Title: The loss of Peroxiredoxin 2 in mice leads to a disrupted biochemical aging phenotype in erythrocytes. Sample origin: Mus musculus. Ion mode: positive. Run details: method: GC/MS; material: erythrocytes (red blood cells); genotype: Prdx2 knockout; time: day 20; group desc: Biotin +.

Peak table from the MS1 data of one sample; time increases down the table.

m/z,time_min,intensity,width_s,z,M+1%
148.3,13.96,9.8e4,2,-,-
280.3,13.96,8.6e4,2,-,-
134.8,13.96,6.3e4,2,-,-
265.2,13.97,9.0e4,1,-,-
328.1,13.97,8.5e4,2,-,-
204.5,13.98,9.3e4,2,-,-
72.0,13.98,8.1e4,3,-,-
299.1,13.99,1.0e5,2,-,-
192.2,13.99,8.2e4,8,-,-
146.5,14.00,9.0e4,2,-,-
343.1,14.00,8.8e4,2,-,-
326.4,14.00,6.8e4,2,-,-
177.0,14.00,1.1e5,2,-,-
189.1,14.00,8.8e4,1,-,-
134.8,14.00,8.0e4,2,-,-
355.3,14.01,9.9e4,1,-,-
205.1,14.01,7.8e4,1,-,-
163.2,14.02,7.2e4,1,-,-
324.9,14.02,8.2e4,2,-,-
266.1,14.02,6.8e4,2,-,-
265.2,14.04,9.1e4,2,-,-
190.8,14.04,1.4e5,4,-,-
325.1,14.05,9.7e4,1,-,-
340.1,14.05,7.3e4,3,-,-
96.7,14.05,7.9e4,1,-,-
146.3,14.06,1.4e5,3,-,-
57.3,14.07,8.5e4,1,-,-
340.6,14.07,8.3e4,3,-,-
57.2,14.09,1.1e5,1,-,-
280.3,14.10,1.1e5,4,-,-
190.7,14.10,9.1e4,1,-,-
72.3,14.11,1.8e5,4,-,-
129.2,14.12,6.8e4,2,-,-
356.3,14.12,6.7e4,3,-,-
279.3,14.13,7.3e4,2,-,-
131.1,14.13,6.4e4,2,-,-
59.1,14.14,7.3e4,3,-,-
249.0,14.14,9.9e4,2,-,-
176.9,14.14,6.7e4,3,-,-
96.1,14.14,1.7e5,12,-,-
220.9,14.14,8.9e4,3,-,-
95.2,14.15,6.5e4,2,-,-
251.1,14.15,7.8e4,4,-,-
280.7,14.16,2.5e5,2,-,-
133.0,14.16,1.8e5,21,-,-
72.1,14.16,1.2e5,2,-,-
149.2,14.16,1.1e5,2,-,-
55.1,14.16,8.4e4,2,-,-
253.0,14.16,7.1e4,2,-,-
204.4,14.16,6.7e4,2,-,-
205.2,14.17,1.2e5,2,-,-
343.1,14.17,9.9e4,3,-,-
265.1,14.17,9.5e4,2,-,-
131.2,14.17,9.1e4,2,-,-
430.2,14.17,1.1e5,3,-,-
92.9,14.17,7.5e4,2,-,-
399.1,14.17,7.0e4,1,-,-
146.3,14.18,9.3e4,3,-,-
312.9,14.18,6.5e4,2,-,-
205.5,14.19,1.7e5,3,-,-
147.8,14.19,1.3e5,2,-,-
401.2,14.19,8.2e4,1,-,-
77.0,14.19,7.9e4,5,-,-
325.3,14.20,8.9e4,4,-,-
59.1,14.20,6.4e4,3,-,-
340.2,14.21,8.0e4,2,-,-
415.1,14.21,7.9e4,3,-,-
206.2,14.21,2.5e5,2,-,-
131.0,14.21,7.0e4,1,-,-
145.1,14.22,7.8e4,1,-,-
205.0,14.22,1.1e5,3,-,-
251.0,14.22,8.2e4,3,-,-
203.9,14.22,6.3e4,3,-,-
72.3,14.22,1.5e5,3,-,-
176.3,14.22,6.7e4,1,-,-
190.6,14.23,1.3e5,3,-,-
117.1,14.23,7.0e4,3,-,-
220.5,14.23,6.7e4,1,-,-
253.2,14.23,6.5e4,2,-,-
210.1,14.24,6.5e4,2,-,-
204.7,14.24,1.1e5,2,-,-
222.2,14.25,6.4e4,3,-,-
95.2,14.25,7.3e4,4,-,-
431.2,14.25,6.4e4,4,-,-
72.2,14.26,1.9e5,4,-,-
55.1,14.26,9.9e4,11,-,-
133.4,14.27,1.2e5,3,-,-
283.3,14.27,1.3e5,5,-,-
326.1,14.27,8.7e4,3,-,-
96.7,14.27,7.5e4,1,-,-
280.4,14.28,1.6e5,3,-,-
283.1,14.28,1.6e5,4,1,18
146.6,14.29,1.8e5,2,-,-
328.2,14.29,6.5e4,3,1,23
190.3,14.29,9.5e4,2,-,-
266.2,14.29,9.3e4,1,-,-
284.3,14.29,6.5e4,1,-,-
134.2,14.30,9.1e4,2,-,-
179.1,14.30,6.8e4,1,-,-
94.9,14.30,6.4e4,1,-,-
